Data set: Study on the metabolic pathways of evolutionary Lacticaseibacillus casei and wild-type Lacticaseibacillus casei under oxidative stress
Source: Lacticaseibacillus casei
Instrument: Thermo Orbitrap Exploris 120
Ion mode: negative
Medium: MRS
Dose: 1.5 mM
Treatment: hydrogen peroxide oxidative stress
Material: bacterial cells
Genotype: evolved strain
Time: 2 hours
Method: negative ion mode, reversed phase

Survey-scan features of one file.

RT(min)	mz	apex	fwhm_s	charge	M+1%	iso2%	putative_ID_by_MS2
2.31	89.0244	3.9e7	5	-	-	-
2.33	87.0087	5.6e6	2	-	-	-	C3H3O3-
2.35	315.1674	5.4e6	4	1	13	-	C13H23N4O5-
2.36	87.0087	5.5e6	3	-	-	-	C3H3O3-
2.38	89.0244	3.8e7	4	-	-	-
2.40	187.1088	1.9e7	4	1	9	1	C8H15N2O3-
2.41	87.0088	5.6e6	3	-	-	-	C3H3O3-
2.41	293.1144	3.7e6	3	1	21	-
2.44	258.1460	6.6e6	4	1	12	1	C11H20N3O4-
2.45	390.0820	3.9e6	11	1	15	3	C12H17N5O8P-
2.48	342.1669	6.5e6	4	1	16	2	C15H24N3O6-
2.50	89.0244	3.6e7	3	-	-	-	C3H5O3-
2.52	225.0881	2.9e7	5	1	11	1	C10H13N2O4-
2.52	87.0088	5.5e6	12	-	-	-	C3H3O3-
2.54	89.0244	3.7e7	4	-	-	-	C3H5O3-
2.54	213.0882	5.0e6	4	1	9	-	C9H13N2O4-
2.57	341.1829	6.9e6	5	1	17	2	C15H25N4O5-
2.63	89.0244	3.6e7	3	-	-	-
2.65	288.1566	4.2e6	4	1	13	2	C12H22N3O5-
2.67	218.1035	6.7e6	4	1	11	1	pantothenic acid, C9H17NO5 [M-H]-
2.69	89.0244	3.5e7	4	-	-	-
2.69	75.0088	4.0e6	17	-	-	-
2.76	187.1089	3.6e7	3	1	9	1	C8H15N2O3-
2.77	89.0244	3.4e7	5	-	-	-	C3H5O3-
2.77	75.0087	3.8e6	8	-	-	-
2.79	845.2730	6.0e6	3	1	37	11
2.82	357.1778	1.6e7	5	1	17	2	C15H25N4O6-
2.82	694.3170	6.0e6	3	1	26	5
2.82	227.1402	5.3e6	2	1	12	-	C11H19N2O3-
2.84	699.3438	4.1e6	2	1	31	8
2.84	330.1672	5.9e6	2	1	14	-
2.84	353.1466	4.2e6	2	1	15	-	C15H21N4O6-
2.85	89.0244	3.2e7	7	-	-	-	C3H5O3-
2.85	499.2524	4.0e6	2	1	23	4	C21H35N6O8-
2.86	475.2047	7.5e6	2	1	22	4	C19H31N4O10-
2.87	627.2748	1.1e7	2	1	27	6
2.87	716.8097	5.2e6	2	2	77	-
2.88	640.1934	4.1e6	2	2	47	-
2.88	456.2102	4.1e6	2	1	22	-	C19H30N5O8-
2.88	610.2848	3.9e6	6	1	29	-	C26H40N7O10-
2.89	497.2004	1.3e7	2	1	22	4	C20H29N6O9-
2.89	329.1832	1.1e7	2	1	15	2
2.89	469.2419	4.1e6	2	1	23	5	C20H33N6O7-
2.89	75.0088	3.7e6	2	-	-	-
2.90	277.1195	5.7e6	2	1	15	-
2.90	524.2478	1.1e7	2	1	25	4
2.90	444.2101	8.2e6	2	1	20	3	C18H30N5O8-
2.91	770.2970	6.6e6	3	1	37	13
2.92	454.1945	7.8e6	2	1	22	-	C19H28N5O8-
2.92	412.2202	2.0e7	2	1	21	3	C18H30N5O6-
2.92	580.3104	7.9e6	2	1	28	-	C26H42N7O8-
2.93	284.1254	4.2e6	2	1	11	-	C12H18N3O5-
2.93	865.3706	4.7e6	2	1	45	14
2.94	342.1671	8.4e6	2	1	16	2
2.94	75.0088	3.7e6	18	-	-	-
2.95	244.1305	5.5e6	2	1	11	-
2.96	229.1559	1.5e7	2	1	13	-
2.96	618.6723	1.4e7	3	2	51	-
2.96	808.3491	5.6e6	3	1	39	12
2.96	517.2152	7.6e6	1	1	25	-
2.97	245.1145	5.0e6	2	1	11	-	C10H17N2O5-
2.97	677.3384	4.9e6	2	1	34	8
2.98	328.1516	6.6e6	2	1	13	-	C14H22N3O6-
2.98	89.0245	3.0e7	2	-	-	-	C3H5O3-
2.99	517.2275	4.8e6	2	1	23	5
2.99	428.2151	4.0e6	3	1	22	-	C18H30N5O7-
2.99	274.1410	3.8e6	2	1	12	-	C11H20N3O5-
3.00	550.2158	1.5e7	2	1	28	5
3.00	673.2692	1.3e7	2	1	32	7	C27H41N6O14-
3.02	469.2419	7.5e6	2	1	22	4
3.03	601.2669	4.2e6	3	1	32	8
3.03	527.2475	1.2e7	2	1	26	5	C22H35N6O9-
3.03	89.0244	3.1e7	6	-	-	-	C3H5O3-
3.03	600.2640	6.6e6	3	-	-	-
3.03	781.4220	5.8e6	2	1	42	11
3.03	616.3106	5.0e6	3	1	34	7
3.04	486.2207	5.2e7	3	1	24	4	C20H32N5O9-
3.04	442.2308	1.1e7	3	1	19	3	C19H32N5O7-
3.04	227.1402	8.7e6	3	1	11	-	C11H19N2O3-
3.04	227.1039	6.1e6	2	1	14	-	C10H15N2O4-
3.04	909.3751	5.0e6	2	2	90	-
3.05	272.1617	1.0e7	2	1	15	-	C12H22N3O4-
3.06	117.0558	1.1e7	2	1	5	-	C5H9O3-
3.06	374.1569	1.0e7	2	1	18	3	C15H24N3O8-
3.06	543.2787	6.0e6	2	1	27	6	C23H39N6O9-
3.06	426.2359	6.7e6	2	1	20	3	C19H32N5O6-
3.06	609.2644	4.5e6	2	1	30	6
3.07	144.0667	4.8e6	2	1	7	-	C6H10NO3-
3.07	316.1516	4.7e6	3	1	15	-	C13H22N3O6-
3.07	365.1353	4.0e6	3	1	21	-	C17H21N2O7-
3.08	391.1624	5.0e6	3	1	22	-	C18H23N4O6-
3.09	762.3417	1.2e7	2	2	78	-
3.09	302.1359	7.5e6	2	1	14	-	C12H20N3O6-
3.09	529.2632	7.2e6	2	1	26	5	C22H37N6O9-
3.09	412.2203	5.0e6	4	1	20	-	C18H30N5O6-
3.10	620.2691	3.7e6	2	1	31	8	C27H38N7O10-
3.11	245.1145	4.3e6	2	1	11	-	C10H17N2O5-
3.11	428.2152	1.1e7	2	1	21	3	C18H30N5O7-
3.11	495.2576	5.4e6	2	1	24	-
3.11	554.2949	1.6e7	2	1	27	5	C24H40N7O8-
3.12	89.0244	3.0e7	2	-	-	-	C3H5O3-
3.12	709.2459	4.6e6	2	1	30	7
3.12	221.0933	1.0e7	2	1	13	-	C11H13N2O3-
3.12	458.2259	5.8e6	2	1	22	5	C19H32N5O8-
3.12	284.1254	5.1e6	2	1	12	-	C12H18N3O5-
3.13	742.3386	6.2e6	2	1	36	10
3.14	284.1617	6.7e6	3	1	14	-	C13H22N3O4-
3.14	227.1038	6.0e7	2	1	11	1	C10H15N2O4-
3.14	455.2150	7.6e6	1	1	22	3
3.15	89.0244	3.0e7	3	-	-	-	C3H5O3-
3.15	203.0827	2.8e7	2	1	13	-
3.15	407.1725	8.1e6	1	1	27	-	C22H23N4O4-
3.15	753.3432	9.2e6	3	1	37	10
3.15	614.2795	4.0e6	2	1	28	-
3.17	198.0328	1.4e7	2	1	8	33	C9H9ClNO2-
3.17	592.2299	5.9e6	2	1	26	8	C23H38N5O11S-
3.17	582.2896	5.5e6	2	1	28	6
3.18	520.2051	2.7e7	2	1	25	4	C23H30N5O9-
3.18	590.2583	6.6e6	2	1	31	7	C26H36N7O9-
3.19	208.0616	4.3e6	2	1	9	-
3.19	784.1505	4.1e6	3	1	31	10
3.19	291.0987	9.7e6	2	1	14	-
3.19	525.2681	7.4e6	2	1	29	6
3.19	181.0507	7.2e6	2	1	11	-
3.19	355.1622	7.1e6	2	1	17	-	C15H23N4O6-
3.20	89.0244	2.9e7	4	-	-	-
3.20	489.2026	2.1e7	2	1	23	4	C20H33N4O8S-
3.20	506.2371	7.5e6	2	1	28	4	C22H32N7O7-
3.20	880.4543	5.7e6	2	1	46	12
3.21	845.3805	5.1e6	2	1	45	14
3.21	683.3370	4.3e6	3	1	34	-
3.21	655.2585	1.0e7	2	1	32	7	C27H39N6O13-
3.21	533.2368	7.3e6	2	1	30	5	C24H33N6O8-
3.22	438.1995	6.7e6	2	1	20	3	C19H28N5O7-
3.22	653.3267	6.9e6	4	1	33	8
3.24	89.0244	2.9e7	1	-	-	-
3.24	462.1995	5.8e6	2	1	24	-	C21H28N5O7-
3.25	475.2234	3.9e6	2	1	25	-
3.25	846.3647	4.5e6	3	1	48	14
3.25	468.2102	4.6e6	2	1	27	-	C20H30N5O8-
3.26	558.2786	1.1e7	2	1	31	7	C24H40N5O10-
3.26	772.3487	4.7e6	2	1	41	14
3.26	328.1516	1.9e7	2	1	15	2	C14H22N3O6-
3.27	604.2477	1.1e7	2	1	29	7	C24H38N5O13-
3.27	642.3111	1.1e7	2	1	31	6	C27H44N7O11-
3.27	640.2957	4.0e6	2	1	33	-
3.27	672.3375	1.2e7	2	1	39	8	C32H46N7O9-
3.27	576.2714	9.6e6	2	1	29	6
3.28	227.1039	1.7e7	2	1	11	-	C10H15N2O4-
3.28	703.3066	1.2e7	2	1	34	9
3.28	671.3378	5.7e6	2	-	-	-
3.31	584.3056	8.5e6	2	1	29	6	C25H42N7O9-
3.31	610.3213	7.9e6	2	1	32	6	C27H44N7O9-
3.31	453.1993	3.7e7	2	1	23	4
3.32	286.1775	1.6e7	2	1	14	2	C13H24N3O4-
3.33	583.2740	8.5e6	2	1	27	6	C25H39N6O10-
3.33	89.0244	2.8e7	4	-	-	-	C3H5O3-
3.33	681.3586	1.0e7	2	1	34	-
3.34	505.1979	5.5e6	2	1	25	-	C20H33N4O9S-
3.34	527.2841	4.5e6	2	1	25	6	C23H39N6O8-
3.35	602.2839	1.1e7	3	1	34	8	C29H40N5O9-
3.35	583.3102	9.6e6	2	-	-	-	C26H43N6O9-
3.36	632.2695	3.7e6	2	1	37	10	C28H38N7O10-
3.37	523.2527	1.6e7	2	1	25	4	C23H35N6O8-
3.37	740.3961	1.1e7	2	1	40	9
3.37	553.2997	6.1e6	2	1	31	-
3.37	610.3212	6.4e6	2	1	30	-	C27H44N7O9-
3.38	945.4334	4.9e6	2	1	54	17
3.38	794.3697	4.4e6	2	1	37	11
3.39	370.1622	6.6e6	2	1	16	-	C16H24N3O7-
3.39	456.2467	8.1e6	2	1	23	4	C20H34N5O7-
3.40	499.2050	1.6e7	2	1	23	5	C21H31N4O10-
3.41	383.2301	2.6e7	2	1	20	3	C18H31N4O5-
3.41	626.3161	4.2e6	3	1	26	5	C27H44N7O10-
3.41	89.0244	2.9e7	4	-	-	-	C3H5O3-
3.41	241.1196	1.1e7	2	1	12	-	C11H17N2O4-
3.41	594.3263	8.2e6	2	1	33	7	C27H44N7O8-
3.42	261.0883	8.7e6	2	1	14	-
3.42	595.2740	5.4e6	2	1	29	7
3.42	453.1993	1.5e7	2	1	24	4	C20H29N4O8-
3.42	713.8172	1.1e7	2	2	67	-
3.42	485.2258	6.0e6	3	1	24	-	C21H33N4O9-
3.43	612.3368	2.5e7	2	1	32	6	C27H46N7O9-
3.43	356.1464	1.0e7	2	1	16	2	C15H22N3O7-
3.43	275.1039	4.8e6	2	1	16	-	C14H15N2O4-
3.44	844.4074	5.8e6	2	2	86	-
3.46	650.3889	2.6e7	2	1	35	8
3.47	298.1411	5.0e6	4	1	14	-	C13H20N3O5-
3.47	318.1098	4.2e6	2	1	16	-	C15H16N3O5-
3.48	569.2947	7.1e6	2	1	30	8	C25H41N6O9-
3.49	537.3048	1.9e7	2	1	30	6	C25H41N6O7-
3.49	608.3420	6.4e6	2	1	34	6	C28H46N7O8-
3.49	241.1195	4.7e7	2	1	12	1	C11H17N2O4-
3.49	574.3364	1.3e7	3	1	32	6	C28H44N7O6-
3.49	466.2311	4.6e6	2	1	26	-	C21H32N5O7-
3.51	395.1937	1.5e7	2	1	19	3	C18H27N4O6-
3.51	370.1621	1.0e7	2	1	15	3	C16H24N3O7-
3.52	682.3788	1.9e7	2	1	35	7	C31H52N7O10-
3.52	630.2999	9.2e6	2	1	31	9	C27H44N5O12-
3.53	762.4165	5.0e6	2	1	39	11
